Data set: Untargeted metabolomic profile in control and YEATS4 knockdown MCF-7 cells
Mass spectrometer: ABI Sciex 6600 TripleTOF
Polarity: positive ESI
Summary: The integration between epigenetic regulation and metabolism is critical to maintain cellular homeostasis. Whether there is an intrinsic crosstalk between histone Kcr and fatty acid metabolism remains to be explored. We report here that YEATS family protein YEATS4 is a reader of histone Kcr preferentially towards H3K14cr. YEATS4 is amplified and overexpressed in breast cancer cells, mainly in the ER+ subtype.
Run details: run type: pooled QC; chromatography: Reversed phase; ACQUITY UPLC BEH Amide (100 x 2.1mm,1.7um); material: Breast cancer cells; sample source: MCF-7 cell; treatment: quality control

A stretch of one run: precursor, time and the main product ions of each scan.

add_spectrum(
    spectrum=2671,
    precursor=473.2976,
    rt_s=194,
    m_z=np.array([211.1528, 70.0678, 112.0487, 183.1479, 104.0519, 107.0507, 256.9811, 40.0437, 44.9420, 66.9954, 86.1027, 93.9753, 112.9684, 123.8556, 169.1411, 180.8821, 196.9477, 217.1456]),
    relInt=np.array([100, 75, 75, 75, 50, 50, 50, 25, 25, 25, 25, 25, 25, 25, 25, 25, 25, 25])
)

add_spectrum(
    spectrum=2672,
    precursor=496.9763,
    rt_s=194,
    m_z=np.array([256.9789, 180.9842, 338.9952, 353.3576, 414.9769, 80.9313, 84.0004, 85.0716, 106.9431, 130.0753, 155.0818, 177.0450, 184.1878, 211.1405, 247.8117, 270.0362, 298.2684, 324.1586]),
    relInt=np.array([100, 67, 67, 67, 67, 33, 33, 33, 33, 33, 33, 33, 33, 33, 33, 33, 33, 33])
)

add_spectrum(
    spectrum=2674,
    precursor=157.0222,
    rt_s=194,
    m_z=np.array([98.9776, 74.9339, 54.9864, 71.9544, 94.9685, 121.0086, 130.0659, 140.8410, 59.0718, 61.0243, 63.9245, 64.9862, 67.9675, 71.0773, 76.0487, 76.8856, 102.0817, 104.9644]),
    relInt=np.array([100, 55, 33, 11, 11, 11, 11, 11, 9, 9, 9, 9, 9, 9, 9, 9, 9, 9])
)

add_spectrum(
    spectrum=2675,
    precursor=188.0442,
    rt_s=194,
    m_z=np.array([72.0820, 98.9776, 142.0478, 171.0604, 43.0176, 62.0153, 71.9568, 74.9363, 82.0669, 83.0898, 84.0856, 100.0248, 116.0530, 129.1476, 146.0656, 146.9433, 44.0170, 53.0181]),
    relInt=np.array([100, 26, 26, 26, 13, 13, 13, 13, 13, 13, 13, 13, 13, 13, 13, 13, 11, 11])
)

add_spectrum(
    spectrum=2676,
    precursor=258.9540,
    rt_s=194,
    m_z=np.array([98.9790, 64.0009, 64.9149, 99.9854, 100.9744, 105.0695, 121.0209, 126.0141, 137.0870, 141.0496, 151.0846, 163.1043, 165.8620, 201.1475, 226.2691, 230.9160, 234.1327, 257.0288]),
    relInt=np.array([100, 14, 14, 14, 14, 14, 14, 14, 14, 14, 14, 14, 14, 14, 14, 14, 14, 14])
)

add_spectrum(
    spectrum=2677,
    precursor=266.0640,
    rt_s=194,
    m_z=np.array([136.0671, 137.0673, 179.0856, 150.0620, 83.0360, 178.0789, 148.0664, 82.0351, 100.0431, 103.0410, 119.0378, 218.0934, 231.0805, 45.0354, 60.0446, 112.0399, 113.0478, 120.0397]),
    relInt=np.array([100, 42, 11, 11, 8, 8, 7, 5, 5, 5, 5, 5, 5, 3, 3, 3, 3, 3])
)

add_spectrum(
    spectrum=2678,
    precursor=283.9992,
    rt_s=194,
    m_z=np.array([136.0655, 137.0656, 124.0107, 148.0664, 73.0313, 98.9762, 89.0619, 119.0348, 150.0602, 192.0541, 194.0771, 242.9951, 266.1111, 45.0354, 72.8956, 80.9554, 83.0399, 85.0290]),
    relInt=np.array([100, 6, 6, 4, 3, 3, 2, 2, 2, 2, 2, 2, 2, 1, 1, 1, 1, 1])
)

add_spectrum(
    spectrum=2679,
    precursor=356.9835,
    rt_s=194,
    m_z=np.array([136.0655, 214.9686, 256.9657, 112.0533, 94.0845, 98.9790, 137.0640, 148.0374, 168.1194, 181.0223, 190.9009, 198.9867, 202.9273, 223.9770, 236.2297, 237.0837, 239.1700, 254.9354]),
    relInt=np.array([100, 75, 75, 50, 25, 25, 25, 25, 25, 25, 25, 25, 25, 25, 25, 25, 25, 25])
)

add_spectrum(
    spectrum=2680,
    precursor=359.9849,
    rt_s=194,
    m_z=np.array([214.9645, 85.0303, 181.1585, 283.2022, 97.1046, 107.0887, 163.1636, 172.9570, 199.1810, 209.9785, 256.9725, 257.9782, 258.9769, 342.2951, 129.0773, 130.0611, 138.1653, 141.8234]),
    relInt=np.array([100, 89, 37, 37, 25, 25, 25, 25, 25, 25, 25, 25, 25, 25, 12, 12, 12, 12])
)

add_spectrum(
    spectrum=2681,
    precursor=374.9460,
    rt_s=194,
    m_z=np.array([256.9725, 59.0610, 214.9666, 154.9403, 235.9641, 259.0335, 359.0768, 119.1329, 126.8754, 136.0491, 139.0190, 139.9867, 160.1901, 162.0686, 165.9996, 167.0351, 168.1066, 170.0785]),
    relInt=np.array([100, 64, 48, 32, 32, 32, 32, 16, 16, 16, 16, 16, 16, 16, 16, 16, 16, 16])
)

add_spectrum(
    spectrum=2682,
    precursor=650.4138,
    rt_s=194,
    m_z=np.array([205.0329, 397.7986, 535.5054, 561.4058, 133.0836, 140.8827, 155.9075, 157.0625, 184.0927, 213.9417, 251.9174, 252.0468, 279.1020, 336.8102, 353.8973, 357.1859, 359.8468, 361.1436]),
    relInt=np.array([100, 100, 100, 100, 50, 50, 50, 50, 50, 50, 50, 50, 50, 50, 50, 50, 50, 50])
)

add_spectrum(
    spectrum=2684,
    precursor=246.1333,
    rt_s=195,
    m_z=np.array([110.0761, 57.0373, 79.0623, 83.0488, 97.0631, 98.0764, 102.9725, 107.0494, 112.9985, 136.0704, 159.0963, 228.1290, 233.0673, 157.0607, 160.9273, 161.9505, 162.8406, 163.0900]),
    relInt=np.array([100, 50, 50, 50, 50, 50, 50, 50, 50, 50, 50, 50, 50, 43, 43, 43, 43, 43])
)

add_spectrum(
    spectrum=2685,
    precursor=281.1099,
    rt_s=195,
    m_z=np.array([136.0671, 150.0310, 151.0328, 281.1083, 98.9748, 148.0613, 149.0239, 154.9351, 156.9727, 42.0561, 57.0713, 58.0629, 74.0654, 76.0794, 86.1002, 102.9697, 109.0581, 110.9847]),
    relInt=np.array([100, 23, 17, 17, 11, 11, 11, 11, 11, 6, 6, 6, 6, 6, 6, 6, 6, 6])
)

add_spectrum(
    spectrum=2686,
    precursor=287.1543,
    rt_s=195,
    m_z=np.array([60.0577, 59.0631, 112.0518, 136.0671, 260.0115, 55.9630, 60.9333, 83.0527, 85.0277, 86.1002, 109.1036, 113.0508, 123.1576, 125.1023, 131.1485, 137.0163, 149.0153, 153.9396]),
    relInt=np.array([100, 67, 67, 67, 67, 33, 33, 33, 33, 33, 33, 33, 33, 33, 33, 33, 33, 33])
)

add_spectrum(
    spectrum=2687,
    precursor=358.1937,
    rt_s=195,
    m_z=np.array([256.9747, 85.0316, 341.1131, 98.9748, 214.9604, 274.9874, 44.9317, 83.0821, 86.1015, 101.8972, 136.0573, 139.8870, 154.9368, 165.9579, 177.7846, 198.9609, 201.8417, 212.9828]),
    relInt=np.array([100, 10, 10, 7, 7, 7, 3, 3, 3, 3, 3, 3, 3, 3, 3, 3, 3, 3])
)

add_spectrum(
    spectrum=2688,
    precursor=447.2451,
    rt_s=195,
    m_z=np.array([86.1002, 256.9725, 185.1334, 287.1609, 174.0604, 116.0727, 146.0707, 71.0856, 161.1003, 43.0591, 44.0487, 57.0724, 69.0715, 85.1094, 98.9762, 99.1203, 104.0592, 137.0360]),
    relInt=np.array([100, 19, 14, 14, 11, 8, 8, 6, 6, 3, 3, 3, 3, 3, 3, 3, 3, 3])
)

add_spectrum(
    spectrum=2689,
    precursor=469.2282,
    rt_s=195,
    m_z=np.array([469.2228, 398.1967, 86.0963, 287.1490, 327.1441, 128.0129, 128.8395, 151.1710, 161.0682, 259.1398, 274.8033, 281.1366, 290.1263, 295.9990, 296.1465, 297.1510, 302.7858, 328.7780]),
    relInt=np.array([100, 37, 11, 11, 11, 5, 5, 5, 5, 5, 5, 5, 5, 5, 5, 5, 5, 5])
)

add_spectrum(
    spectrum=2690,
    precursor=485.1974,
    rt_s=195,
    m_z=np.array([485.2020, 319.6985, 469.2441, 47.9315, 48.9665, 53.0488, 111.0499, 184.0698, 185.1430, 197.0348, 200.0408, 219.8361, 229.1384, 230.1478, 233.2797, 255.9417, 277.8356, 305.0079]),
    relInt=np.array([100, 50, 50, 25, 25, 25, 25, 25, 25, 25, 25, 25, 25, 25, 25, 25, 25, 25])
)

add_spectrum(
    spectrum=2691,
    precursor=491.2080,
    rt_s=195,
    m_z=np.array([491.2074, 44.9958, 66.0887, 99.0321, 103.0681, 104.9889, 137.0607, 142.0444, 232.9407, 233.7629, 273.1215, 321.9111, 359.8629, 362.0309, 404.8567, 405.8810, 435.7964, 447.2777]),
    relInt=np.array([100, 20, 20, 20, 20, 20, 20, 20, 20, 20, 20, 20, 20, 20, 20, 20, 20, 20])
)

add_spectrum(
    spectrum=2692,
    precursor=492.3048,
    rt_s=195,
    m_z=np.array([86.0989, 287.1537, 358.1932, 274.1933, 185.1372, 46.0683, 161.1003, 256.9747, 259.1534, 329.6603, 390.9303, 146.0537, 151.1727, 159.0839, 172.8000, 174.0548, 184.0622, 185.8876]),
    relInt=np.array([100, 96, 28, 21, 17, 8, 8, 8, 8, 8, 8, 4, 4, 4, 4, 4, 4, 4])
)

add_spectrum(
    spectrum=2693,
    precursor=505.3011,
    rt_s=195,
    m_z=np.array([59.0631, 86.1002, 217.0817, 264.2117, 382.3528, 144.8554, 159.9429, 170.8656, 185.9125, 187.0083, 187.1486, 188.0976, 191.9917, 196.2465, 201.0538, 201.2571, 213.2064, 222.9392]),
    relInt=np.array([100, 22, 22, 22, 22, 11, 11, 11, 11, 11, 11, 11, 11, 11, 11, 11, 11, 11])
)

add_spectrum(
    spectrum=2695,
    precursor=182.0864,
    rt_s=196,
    m_z=np.array([98.9776, 99.9812, 82.9989, 54.9864, 111.0069, 137.0491, 71.9532, 110.0362, 123.0469, 46.0616, 56.9450, 58.9552, 60.0109, 82.0312, 87.0102, 92.0589, 95.0562, 101.0153]),
    relInt=np.array([100, 58, 16, 13, 13, 13, 9, 6, 6, 3, 3, 3, 3, 3, 3, 3, 3, 3])
)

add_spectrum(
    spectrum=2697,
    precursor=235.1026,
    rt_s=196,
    m_z=np.array([98.9790, 101.0619, 112.0503, 192.1650, 51.0143, 57.0702, 82.0363, 84.0508, 89.0473, 91.9336, 111.0499, 126.9703, 136.0572, 144.9551, 148.1125, 158.0538, 159.9713, 160.1598]),
    relInt=np.array([100, 100, 100, 100, 50, 50, 50, 50, 50, 50, 50, 50, 50, 50, 50, 50, 50, 50])
)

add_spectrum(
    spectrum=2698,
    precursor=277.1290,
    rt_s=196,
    m_z=np.array([120.0843, 157.0519, 84.0482, 76.0414, 98.9790, 166.0937, 243.0454, 91.0531, 123.0609, 134.0126, 185.0435, 41.0352, 48.9262, 60.0174, 90.0127, 103.0538, 116.9874, 119.9380]),
    relInt=np.array([100, 26, 23, 18, 18, 14, 14, 9, 9, 9, 9, 5, 5, 5, 5, 5, 5, 5])
)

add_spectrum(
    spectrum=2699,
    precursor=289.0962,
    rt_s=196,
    m_z=np.array([136.0834, 119.0531, 120.0797, 43.9191, 64.0380, 121.0580, 125.0599, 131.0840, 142.9184, 149.0753, 154.9315, 157.0114, 158.0892, 163.1402, 178.0208, 204.8577, 214.8635, 228.9043]),
    relInt=np.array([100, 67, 67, 33, 33, 33, 33, 33, 33, 33, 33, 33, 33, 33, 33, 33, 33, 33])
)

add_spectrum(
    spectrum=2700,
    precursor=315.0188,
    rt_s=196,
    m_z=np.array([232.9278, 98.9790, 256.9679, 214.9562, 272.1028, 87.9671, 93.9795, 118.0020, 136.0670, 149.0530, 151.9980, 157.0836, 163.9579, 190.9202, 198.9846, 212.9765, 247.0162, 254.1954]),
    relInt=np.array([100, 60, 48, 24, 24, 12, 12, 12, 12, 12, 12, 12, 12, 12, 12, 12, 12, 12])
)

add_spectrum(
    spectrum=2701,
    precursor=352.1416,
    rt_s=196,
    m_z=np.array([352.1438, 140.0715, 174.0269, 46.0654, 98.9720, 110.0672, 137.0310, 192.0345, 204.9603, 215.1623, 219.1031, 232.9235, 255.0970, 256.9679, 272.0193, 290.7969, 321.0844, 321.3313]),
    relInt=np.array([100, 50, 50, 25, 25, 25, 25, 25, 25, 25, 25, 25, 25, 25, 25, 25, 25, 25])
)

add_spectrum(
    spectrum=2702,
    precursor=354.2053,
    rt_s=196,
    m_z=np.array([59.0620, 275.1271, 152.0742, 143.1100, 151.0863, 159.0944, 181.1111, 292.1501, 43.0037, 81.0730, 86.0467, 87.0823, 98.9762, 117.8677, 130.0691, 137.9027, 150.0671, 155.0977]),
    relInt=np.array([100, 47, 35, 23, 23, 23, 23, 23, 12, 12, 12, 12, 12, 12, 12, 12, 12, 12])
)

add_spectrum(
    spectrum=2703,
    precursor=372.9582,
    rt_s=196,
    m_z=np.array([214.9521, 256.9724, 71.0512, 73.0469, 196.9578, 265.0392, 354.1933, 59.0448, 74.8889, 117.0163, 150.0705, 154.9333, 163.0899, 167.0968, 167.8497, 173.0624, 186.8871, 193.0876]),
    relInt=np.array([100, 100, 67, 67, 67, 67, 67, 33, 33, 33, 33, 33, 33, 33, 33, 33, 33, 33])
)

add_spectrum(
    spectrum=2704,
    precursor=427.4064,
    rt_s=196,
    m_z=np.array([410.3838, 427.4111, 72.0808, 84.0817, 144.1070, 161.1395, 338.3620, 367.3797, 51.0213, 59.0566, 84.9655, 130.0883, 132.8405, 138.1652, 162.0614, 166.1770, 168.0665, 177.9345]),
    relInt=np.array([100, 100, 67, 67, 67, 67, 67, 67, 33, 33, 33, 33, 33, 33, 33, 33, 33, 33])
)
